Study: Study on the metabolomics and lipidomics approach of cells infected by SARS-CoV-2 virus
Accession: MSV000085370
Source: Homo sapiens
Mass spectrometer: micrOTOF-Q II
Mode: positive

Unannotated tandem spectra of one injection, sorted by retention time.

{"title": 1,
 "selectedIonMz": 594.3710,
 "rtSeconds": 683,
 "mz": [98.992,103.031,104.115,117.088,119.082,124.998,184.078,186.091,279.148,321.216,323.170,327.339,344.191,349.335,356.138,405.376,411.318,437.222,453.299,454.343,473.181,533.245,534.648,539.261,559.272,592.309,592.442,594.372],
 "intensity": [3.16,2.37,2.63,1.84,2.79,11.58,9.48,2.95,2.26,2.32,2.37,2.05,1.95,2.26,2.00,2.53,2.00,2.05,2.00,2.00,2.00,1.95,2.69,2.11,1.95,4.27,2.69,100.00]}

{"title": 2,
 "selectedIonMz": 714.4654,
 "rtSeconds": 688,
 "mz": [93.061,98.980,104.104,123.106,125.001,146.980,184.076,293.198,298.697,313.253,377.349,416.242,453.285,504.314,529.346,573.485,573.677,574.508,577.511,653.326,654.417,655.410,659.274,699.400,701.574,703.586,712.401,714.468],
 "intensity": [1.16,2.33,3.52,1.57,8.59,1.23,7.61,1.38,1.79,1.19,1.07,1.29,1.10,2.29,1.10,3.96,1.26,2.58,10.82,2.83,1.92,1.16,1.10,1.23,1.26,1.38,7.29,100.00]}

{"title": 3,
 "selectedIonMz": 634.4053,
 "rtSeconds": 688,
 "mz": [98.052,120.077,124.996,127.001,131.063,133.063,184.065,185.094,267.163,281.046,337.276,338.270,339.285,437.139,494.406,495.411,496.369,497.513,521.437,550.578,564.325,573.254,573.439,599.509,619.334,631.317,632.409,634.405],
 "intensity": [1.93,1.78,8.90,2.13,2.27,2.62,10.08,2.27,1.98,1.78,10.03,4.10,2.72,1.88,1.98,3.46,2.77,2.42,2.22,2.52,2.03,4.84,2.77,2.03,4.15,1.88,2.67,100.00]}

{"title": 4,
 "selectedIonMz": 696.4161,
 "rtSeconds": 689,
 "mz": [97.062,107.087,124.990,146.970,283.274,309.277,310.296,336.235,359.123,371.090,505.386,513.358,541.289,550.339,559.425,625.327,630.381,633.381,635.406,637.342,638.350,639.372,640.342,641.260,678.243,679.492,682.906,696.423],
 "intensity": [3.56,2.50,3.69,1.88,1.88,25.83,2.06,2.13,2.06,2.56,2.44,6.57,2.13,1.88,4.69,2.25,2.38,3.38,4.06,26.76,10.63,5.32,2.88,2.56,2.44,8.63,2.44,100.00]}

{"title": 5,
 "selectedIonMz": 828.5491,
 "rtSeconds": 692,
 "mz": [124.989,263.232,266.991,281.089,309.768,326.701,339.299,419.044,436.372,503.335,594.360,595.391,610.573,634.410,645.627,646.486,647.484,648.615,671.392,674.424,701.513,740.536,757.492,769.459,770.482,771.474,772.383,828.550],
 "intensity": [6.05,6.05,8.47,8.23,9.92,11.14,7.75,8.72,7.75,7.02,18.88,8.72,6.54,35.60,10.89,16.71,6.54,9.20,8.47,9.44,7.51,10.89,8.96,21.31,23.73,24.69,9.92,100.00]}

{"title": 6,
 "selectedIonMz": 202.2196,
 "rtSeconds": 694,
 "mz": [99.033,100.107,101.115,105.979,128.138,142.157,143.158,144.872,146.150],
 "intensity": [1.10,72.75,7.03,1.54,5.20,100.00,13.39,1.98,5.27]}

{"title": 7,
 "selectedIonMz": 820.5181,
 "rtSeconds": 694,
 "mz": [104.100,283.996,313.295,317.988,356.168,399.743,423.278,435.299,437.259,472.464,487.805,547.255,549.245,637.415,638.436,650.412,656.322,723.570,761.458,762.446,762.728,763.428,764.463,764.698,804.541,815.472,815.942,820.521],
 "intensity": [4.28,11.66,3.03,2.14,2.23,2.67,3.65,2.67,2.49,3.03,2.40,3.38,4.36,3.38,3.56,2.14,3.38,3.56,11.13,22.89,3.47,6.32,4.72,2.40,2.58,2.76,3.74,100.00]}

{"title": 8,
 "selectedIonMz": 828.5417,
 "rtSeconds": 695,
 "mz": [103.103,123.140,184.067,282.016,299.288,309.280,359.013,425.250,473.893,500.325,558.274,590.477,594.379,595.381,630.906,634.400,635.419,646.461,647.518,651.679,674.435,714.465,730.270,768.770,770.476,771.510,776.932,828.539],
 "intensity": [10.80,11.73,13.57,10.19,10.80,10.80,11.42,12.66,11.73,13.27,12.66,10.19,32.40,24.07,12.35,50.93,26.25,11.11,13.27,11.73,88.28,14.82,15.12,10.19,20.98,20.98,12.35,100.00]}

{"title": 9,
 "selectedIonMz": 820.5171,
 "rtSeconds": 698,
 "mz": [290.975,313.260,377.251,423.315,454.317,530.831,547.273,547.381,548.250,624.560,632.546,634.337,724.127,758.459,761.268,761.441,762.111,762.465,763.450,763.733,764.571,771.431,785.483,786.489,787.498,804.531,806.571,807.496],
 "intensity": [11.96,21.74,23.38,10.87,13.59,17.93,16.84,13.04,14.13,25.00,11.41,16.30,9.79,20.12,14.13,100.00,11.41,46.20,28.26,12.50,14.13,15.76,20.12,14.67,24.46,26.62,10.87,11.41]}

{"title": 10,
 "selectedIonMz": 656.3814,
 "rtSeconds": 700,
 "mz": [95.040,133.092,146.984,299.771,337.044,395.313,397.201,411.314,417.300,441.299,459.275,466.439,473.328,474.327,519.403,537.372,557.285,562.254,597.313,597.516,598.318,599.310,612.495,631.415,637.287,638.296,654.422,656.386],
 "intensity": [3.68,3.10,2.45,2.17,2.09,2.96,2.17,2.96,3.46,2.96,14.93,2.31,6.64,6.85,5.70,2.74,2.38,2.38,49.19,3.68,13.78,5.84,2.31,2.38,2.31,3.03,2.38,100.00]}

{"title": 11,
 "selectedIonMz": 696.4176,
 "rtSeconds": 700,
 "mz": [91.051,93.066,117.067,124.065,124.991,291.224,308.256,309.186,309.281,322.060,327.187,342.301,383.117,410.308,513.364,529.449,559.461,597.268,636.439,637.339,638.362,644.417,649.719,663.505,676.459,679.421,682.410,696.414],
 "intensity": [3.53,3.69,5.21,3.61,3.69,3.21,3.21,3.69,7.30,2.97,3.37,3.21,3.29,2.97,4.25,3.21,8.58,2.97,3.37,20.85,11.63,2.97,3.13,2.97,3.05,3.37,6.09,100.00]}

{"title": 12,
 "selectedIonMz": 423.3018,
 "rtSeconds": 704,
 "mz": [171.132,249.075,300.725,315.256,315.943,317.125,351.805,352.911,359.247,360.756,362.213,363.132,365.187,366.296,376.254,387.338,403.223,403.312,406.307,408.310,420.197,420.824,421.173,421.407,423.305],
 "intensity": [2.87,1.63,1.89,0.78,0.91,2.35,1.11,0.72,2.28,1.04,1.70,1.11,2.09,3.06,2.15,1.30,0.65,0.59,1.56,1.11,0.65,0.85,9.58,1.82,100.00]}

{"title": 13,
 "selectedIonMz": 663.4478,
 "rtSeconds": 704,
 "mz": [97.064,119.083,124.999,143.122,277.234,283.271,289.231,327.081,349.229,365.306,383.164,393.289,439.200,495.262,496.258,520.488,521.440,551.339,552.328,607.389,608.393,615.743,634.654,646.450,647.435,660.425,661.491,663.458],
 "intensity": [18.64,21.61,34.33,15.67,14.83,14.83,15.67,75.83,19.07,23.73,16.10,22.46,24.16,32.20,15.26,21.61,20.34,47.88,19.49,100.00,41.53,15.26,16.53,19.07,18.64,29.66,58.06,83.50]}

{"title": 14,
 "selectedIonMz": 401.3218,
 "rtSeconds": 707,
 "mz": [98.090,105.062,107.046,109.096,110.992,121.139,142.159,171.111,186.207,273.228,277.240,278.053,283.256,295.226,299.265,307.262,327.342,335.286,341.200,342.050,344.249,345.986,355.327,365.320,382.334,384.298,399.129,399.298],
 "intensity": [17.92,36.67,14.59,16.25,10.83,14.17,12.50,17.08,10.83,12.92,27.91,15.42,11.66,100.00,24.58,12.50,22.50,16.66,15.42,12.08,16.25,15.83,12.92,17.50,14.17,12.92,18.33,24.58]}

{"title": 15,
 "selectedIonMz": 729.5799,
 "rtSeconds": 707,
 "mz": [104.104,124.995,184.072,360.170,503.503,537.346,589.524,605.372,619.435,633.396,634.412,634.609,644.428,645.424,647.413,663.111,666.510,667.451,685.440,686.448,687.452,712.448,713.457,714.467,715.480,726.551,727.552,729.583],
 "intensity": [9.06,10.32,9.36,5.59,5.50,6.37,13.89,5.21,5.01,30.57,10.13,5.69,31.15,7.71,6.56,5.79,6.46,6.95,24.11,9.93,9.45,7.43,19.38,13.89,10.13,24.11,18.52,100.00]}

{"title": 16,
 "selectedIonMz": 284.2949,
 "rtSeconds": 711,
 "mz": [102.087,103.030,103.081,257.078,281.788,282.710,282.788],
 "intensity": [100.00,22.21,28.46,15.97,5.55,9.03,10.41]}

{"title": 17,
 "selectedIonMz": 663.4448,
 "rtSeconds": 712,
 "mz": [57.022,109.125,115.069,133.089,143.088,287.169,289.228,321.198,327.070,367.326,383.134,384.139,439.200,495.288,506.712,520.400,551.336,584.479,607.383,608.399,609.401,644.409,645.411,646.644,650.387,661.471,661.614,663.453],
 "intensity": [13.39,9.63,8.79,11.51,11.51,9.63,10.25,10.04,63.82,13.81,49.17,11.09,49.78,10.25,11.93,12.13,25.10,10.25,66.31,22.80,14.44,13.18,9.41,10.88,10.25,30.13,12.98,100.00]}

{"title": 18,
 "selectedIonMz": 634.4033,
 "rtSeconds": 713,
 "mz": [93.060,104.106,115.075,124.998,184.073,233.161,279.139,299.127,308.294,310.329,381.370,395.274,435.294,453.307,461.687,470.333,494.388,511.342,586.411,587.392,602.594,603.543,617.478,618.400,619.391,632.447,632.596,634.404],
 "intensity": [2.13,3.54,4.68,4.35,2.69,1.99,3.83,2.27,2.98,2.03,2.93,2.32,4.02,2.08,1.99,4.30,2.13,2.69,3.26,2.88,2.03,1.99,3.12,2.32,6.29,2.93,2.32,100.00]}

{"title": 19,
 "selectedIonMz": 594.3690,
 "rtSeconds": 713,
 "mz": [103.045,104.102,124.995,273.768,285.323,327.204,327.331,341.163,343.217,354.291,360.985,383.082,385.374,395.310,420.348,424.309,433.203,496.365,499.274,533.177,552.472,560.314,575.285,576.483,579.478,580.533,592.394,594.372],
 "intensity": [5.82,4.39,10.72,3.88,2.70,6.67,2.70,3.54,3.63,2.95,3.04,2.36,3.38,3.46,2.53,2.53,3.54,2.95,2.70,2.62,3.29,2.53,2.45,3.71,9.20,3.12,2.70,100.00]}

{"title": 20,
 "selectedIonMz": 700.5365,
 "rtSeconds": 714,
 "mz": [86.088,98.981,104.101,124.999,184.074,297.077,299.061,313.308,314.324,327.191,357.343,358.338,371.094,377.230,429.082,445.117,459.289,503.300,511.343,557.390,559.425,645.454,683.522,684.515,685.567,686.568,697.403,698.440],
 "intensity": [13.01,24.06,29.67,100.00,86.75,9.37,17.07,20.00,8.67,10.63,20.42,18.89,14.69,11.19,10.49,10.07,8.53,36.65,9.23,8.39,15.80,8.67,65.89,15.11,27.97,12.45,12.31,17.91]}

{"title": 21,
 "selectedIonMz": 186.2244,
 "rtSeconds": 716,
 "mz": [112.077,114.045,128.120,130.075,130.151,131.169,132.086,159.002,186.221],
 "intensity": [13.62,21.70,5.96,7.23,49.37,14.47,2.55,5.11,100.00]}

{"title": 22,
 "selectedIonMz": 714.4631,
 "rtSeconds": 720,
 "mz": [302.199,308.004,308.317,313.264,326.118,361.138,370.353,383.129,397.100,423.340,433.234,447.247,454.292,460.270,503.305,576.492,577.513,596.350,617.273,644.462,650.567,666.452,682.628,683.442,711.275,712.434,712.642,714.465],
 "intensity": [3.51,4.15,4.43,4.24,3.60,3.97,3.32,3.51,3.60,3.32,3.88,3.69,3.32,4.24,8.76,5.91,6.46,3.41,3.41,3.51,4.52,4.61,4.06,3.78,3.51,4.15,3.88,100.00]}

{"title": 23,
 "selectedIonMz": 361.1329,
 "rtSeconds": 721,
 "mz": [97.055,104.044,105.028,106.067,116.043,130.158,169.077,197.075,211.076,255.113,256.178,257.044,263.200,269.134,284.113,287.131,297.126,298.119,302.135,307.798,315.135,320.158,327.217,342.010,343.119,344.132,345.999,361.130],
 "intensity": [6.82,6.96,5.37,4.64,4.35,4.93,9.44,5.51,6.96,27.71,5.80,6.24,6.68,4.35,11.61,19.30,100.00,16.26,9.14,5.80,17.57,8.13,7.69,5.22,24.67,5.95,11.18,19.59]}

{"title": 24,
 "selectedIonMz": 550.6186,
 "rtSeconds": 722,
 "mz": [103.029,109.099,133.082,264.176,293.167,296.321,298.349,299.358,308.298,339.205,340.293,341.173,341.327,345.667,355.058,356.060,368.272,374.188,380.215,413.286,414.331,449.213,473.334,479.353,505.407,509.225,532.471,550.620],
 "intensity": [3.14,2.10,1.37,1.93,1.93,2.26,11.85,3.83,1.13,1.45,1.29,1.21,1.93,1.17,1.81,1.25,1.05,1.05,1.05,1.09,1.53,1.37,1.53,1.29,1.41,1.81,1.41,100.00]}

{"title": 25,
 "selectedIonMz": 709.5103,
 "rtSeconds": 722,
 "mz": [105.124,109.100,271.200,291.217,308.110,327.071,329.156,383.135,384.148,385.157,439.197,440.200,441.215,495.265,496.269,498.382,534.487,551.322,586.378,607.392,608.387,663.449,663.763,664.450,665.456,666.468,707.485,709.510],
 "intensity": [1.46,1.61,1.52,1.67,1.52,9.15,1.70,22.29,4.04,1.79,36.40,12.10,1.82,36.30,12.89,1.46,1.46,5.53,1.95,14.23,8.33,100.00,1.73,44.26,8.58,2.01,3.59,12.10]}

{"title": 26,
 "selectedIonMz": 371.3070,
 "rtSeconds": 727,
 "mz": [101.057,103.039,147.062,369.430],
 "intensity": [100.00,38.04,48.90,55.42]}

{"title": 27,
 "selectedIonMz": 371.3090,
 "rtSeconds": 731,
 "mz": [101.059,103.032,125.707,147.782],
 "intensity": [100.00,31.20,11.93,11.01]}

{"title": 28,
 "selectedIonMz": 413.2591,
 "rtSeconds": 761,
 "mz": [61.888,301.001,301.135,303.154,333.763,399.055,407.189,411.276,413.264],
 "intensity": [0.60,1.20,27.37,3.17,2.06,1.46,3.34,0.51,100.00]}

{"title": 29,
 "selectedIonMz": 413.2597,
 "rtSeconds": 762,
 "mz": [277.184,301.144,301.922,302.133,305.761,362.790,411.141,413.264],
 "intensity": [0.95,16.71,0.71,2.74,0.71,1.25,1.01,100.00]}

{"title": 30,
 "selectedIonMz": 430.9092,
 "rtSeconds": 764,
 "mz": [97.135,108.038,158.960,294.936,394.306],
 "intensity": [7.19,28.10,100.00,57.52,30.05]}

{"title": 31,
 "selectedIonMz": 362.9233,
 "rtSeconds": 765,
 "mz": [88.084,90.970,158.962,224.187,361.225],
 "intensity": [13.71,22.85,100.00,5.71,13.15]}

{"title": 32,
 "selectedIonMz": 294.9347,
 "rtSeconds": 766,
 "mz": [53.930,115.959,158.965,159.126,164.053],
 "intensity": [15.82,15.82,100.00,13.29,23.41]}

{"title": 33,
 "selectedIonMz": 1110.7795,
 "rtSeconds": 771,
 "mz": [158.961,294.936,362.914,430.517,430.652,430.913,431.913,432.908,566.885,567.877,568.043,568.908,702.871,703.855,838.836,839.857,974.805,975.811],
 "intensity": [12.92,3.88,1.38,1.00,1.00,100.00,8.25,1.56,34.84,2.52,1.00,1.72,24.19,4.83,47.02,5.43,4.61,1.40]}

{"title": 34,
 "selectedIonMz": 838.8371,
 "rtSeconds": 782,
 "mz": [158.963,294.930,430.389,430.911,431.245,431.915,432.915,566.900,567.892,702.820,765.393],
 "intensity": [3.40,3.35,1.23,100.00,1.07,26.83,10.75,2.71,1.66,1.18,1.10]}

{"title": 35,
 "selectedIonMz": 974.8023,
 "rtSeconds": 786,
 "mz": [158.963,428.773,430.098,430.913,431.226,431.918,432.911,433.050,448.920,566.884,567.897,702.870,703.839,704.074,714.737,838.844,839.803],
 "intensity": [4.61,1.02,1.14,100.00,1.55,25.29,5.22,1.63,1.14,5.30,6.93,11.02,5.47,1.39,1.14,2.61,1.06]}

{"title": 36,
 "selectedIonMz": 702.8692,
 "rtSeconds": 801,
 "mz": [158.962,294.937,362.928,430.914,431.906,432.908],
 "intensity": [13.42,12.85,1.39,100.00,4.88,1.54]}

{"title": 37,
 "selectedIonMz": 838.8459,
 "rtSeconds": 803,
 "mz": [158.964,159.971,294.929,295.947,430.463,430.914,431.687,431.917,432.923,434.461,448.899,566.905,567.918],
 "intensity": [2.28,1.52,2.42,2.48,1.44,100.00,1.41,22.12,14.92,1.29,1.32,2.79,2.06]}

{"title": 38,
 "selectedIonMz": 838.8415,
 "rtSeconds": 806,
 "mz": [158.968,160.964,290.737,294.953,430.911,431.221,431.917,432.444,432.911,433.775,566.888,567.900,569.945],
 "intensity": [3.25,1.26,1.47,1.93,100.00,1.04,34.08,1.04,10.83,1.01,6.87,2.15,1.29]}

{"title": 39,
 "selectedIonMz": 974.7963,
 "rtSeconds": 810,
 "mz": [158.963,295.930,416.729,430.912,431.916,432.922,433.917,437.380,566.889,567.903,702.857,703.869,704.860,838.843,839.821],
 "intensity": [5.89,1.07,1.11,100.00,19.41,12.63,1.01,1.20,6.29,1.14,5.28,7.59,1.89,4.10,1.76]}

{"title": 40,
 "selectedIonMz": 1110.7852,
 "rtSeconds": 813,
 "mz": [158.963,294.936,430.754,430.914,431.920,432.919,566.886,567.055,567.888,702.862,703.862,704.862,704.985,838.836,839.143,839.854,840.862,974.802,1110.798],
 "intensity": [9.40,2.58,1.03,100.00,5.98,2.58,29.03,2.49,3.58,25.42,2.19,1.17,1.18,45.80,2.30,6.24,1.46,4.62,1.54]}

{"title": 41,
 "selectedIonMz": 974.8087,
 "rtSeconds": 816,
 "mz": [158.963,159.960,294.942,428.663,428.838,430.913,431.916,432.912,449.941,566.893,567.876,702.855,703.107,703.848,704.846,838.867,839.832,840.846],
 "intensity": [4.46,1.38,1.87,1.45,1.73,100.00,26.66,16.81,1.21,4.64,2.73,9.96,2.32,3.94,1.11,1.80,2.21,1.42]}

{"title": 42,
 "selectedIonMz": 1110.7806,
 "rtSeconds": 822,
 "mz": [158.962,294.936,430.913,431.710,431.915,566.889,567.066,567.896,702.857,703.867,838.838,839.841,840.867,974.813,975.772],
 "intensity": [16.09,1.14,100.00,1.25,5.94,33.52,1.89,2.20,26.98,2.17,44.56,8.26,1.37,5.47,1.45]}

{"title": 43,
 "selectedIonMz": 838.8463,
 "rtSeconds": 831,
 "mz": [158.978,294.933,296.921,428.789,430.755,430.913,431.458,431.914,432.503,432.919,433.129,433.941,449.919,555.638,566.877,567.872],
 "intensity": [2.13,2.00,1.03,1.08,1.11,100.00,1.21,37.94,1.03,10.41,1.32,1.71,1.87,1.19,4.27,2.16]}

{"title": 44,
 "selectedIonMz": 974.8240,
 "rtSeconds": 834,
 "mz": [158.959,159.955,294.923,295.689,362.904,430.913,431.916,432.924,435.876,471.942,566.882,567.076,567.908,607.887,608.546,702.848,703.852,704.846,838.838,839.790,840.344],
 "intensity": [6.64,1.40,1.21,1.06,1.56,100.00,19.96,11.23,1.02,1.63,4.63,2.16,2.28,1.14,2.58,6.34,4.44,1.21,1.44,1.06,1.40]}

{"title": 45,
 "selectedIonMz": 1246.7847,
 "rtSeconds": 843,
 "mz": [158.960,294.937,362.926,430.911,431.905,432.938,566.881,702.862,703.863,704.840,838.840,839.842,840.833,974.811,975.806,976.678,1110.788,1111.772,1112.783],
 "intensity": [10.13,6.04,2.33,100.00,6.36,2.00,4.76,37.01,4.20,2.11,21.40,4.65,1.99,42.24,4.38,1.05,6.98,1.11,1.24]}

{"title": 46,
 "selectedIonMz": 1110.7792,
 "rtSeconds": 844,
 "mz": [158.963,176.975,294.937,430.912,431.917,566.886,567.886,702.865,703.862,838.830,839.847,840.843,974.818,975.818,1110.784],
 "intensity": [8.64,1.28,5.13,100.00,8.34,31.52,3.14,25.42,2.07,53.76,7.75,2.64,6.75,1.15,1.20]}

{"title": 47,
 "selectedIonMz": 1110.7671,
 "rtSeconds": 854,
 "mz": [158.965,294.940,430.912,431.915,432.906,566.885,567.884,702.864,703.867,704.882,838.843,839.841,840.092,840.834,974.812,1110.771],
 "intensity": [12.30,4.67,100.00,8.48,1.29,29.42,2.03,30.15,5.76,1.43,49.29,4.69,1.27,2.64,5.14,1.65]}

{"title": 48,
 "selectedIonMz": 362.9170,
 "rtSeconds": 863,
 "mz": [90.969,128.113,306.953,311.200,343.259,344.227],
 "intensity": [83.35,30.95,47.63,100.00,69.07,71.44]}

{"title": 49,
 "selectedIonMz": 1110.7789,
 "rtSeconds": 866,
 "mz": [158.967,294.938,362.912,430.913,431.912,432.931,566.886,567.889,702.867,703.862,838.838,839.839,840.852,974.805,1110.788],
 "intensity": [7.87,6.74,1.05,100.00,6.57,1.63,30.47,2.71,26.66,3.03,49.58,5.45,2.76,5.51,1.05]}

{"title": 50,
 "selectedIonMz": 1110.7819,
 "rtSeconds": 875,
 "mz": [158.962,294.933,362.918,430.724,430.912,431.297,431.910,432.924,566.888,567.898,702.863,703.851,704.851,838.835,839.842,840.828,974.797],
 "intensity": [10.30,3.87,1.60,1.02,100.00,1.07,6.18,2.46,27.00,1.67,20.94,2.30,1.34,50.34,8.11,1.51,4.09]}

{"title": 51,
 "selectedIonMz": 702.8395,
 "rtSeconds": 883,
 "mz": [158.962,294.934,362.917,430.913,431.921,432.915],
 "intensity": [14.60,10.82,1.61,100.00,10.41,2.44]}
